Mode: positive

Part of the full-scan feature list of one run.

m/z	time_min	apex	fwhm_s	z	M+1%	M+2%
672.196	5.01	2.1e1	4	-	-	-
100.510	5.01	1.3e1	4	-	-	-
773.221	5.01	7.1e0	3	-	-	-
624.272	5.02	1.6e1	10	-	-	-
171.995	5.02	1.3e1	2	-	-	-
102.013	5.02	1.1e1	5	-	-	-
145.929	5.05	1.1e1	6	-	-	-
655.197	5.06	2.9e1	5	-	-	-
110.017	5.08	1.4e1	5	-	-	-
158.006	5.08	1.4e1	3	-	-	-
156.974	5.10	1.6e1	9	-	-	-
130.012	5.10	9.3e0	5	-	-	-
138.977	5.11	3.0e0	7	-	-	-
112.014	5.12	2.3e1	6	-	-	-
177.055	5.12	1.6e1	2	-	-	-
743.202	5.12	2.3e1	4	-	-	-
594.280	5.12	2.3e1	6	-	-	-
111.518	5.16	9.1e0	9	-	-	-
110.020	5.18	2.1e1	5	-	-	-
655.184	5.18	1.4e1	4	-	-	-
130.007	5.18	1.0e1	5	-	-	-
503.191	5.20	2.3e1	3	-	-	-
171.996	5.20	1.4e1	6	-	-	-
115.962	5.20	1.2e1	7	-	-	-
111.983	5.21	2.3e1	13	-	-	-
357.141	5.21	1.5e1	3	-	-	-
156.965	5.21	1.2e1	5	-	-	-
165.984	5.22	5.1e0	3	-	-	-
115.966	5.23	2.0e1	8	-	-	-
169.979	5.23	1.6e1	6	-	-	-
112.960	5.23	1.5e1	7	-	-	-
594.316	5.23	5.1e0	3	-	-	-
158.002	5.25	1.7e1	8	-	-	-
143.959	5.26	1.3e1	4	-	-	-
875.197	5.27	1.4e1	3	-	-	-
159.962	5.27	1.3e1	5	-	-	-
111.521	5.27	8.1e0	6	-	-	-
102.011	5.27	5.1e0	4	-	-	-
522.245	5.29	2.2e1	6	-	-	-
112.965	5.29	1.0e1	8	-	-	-
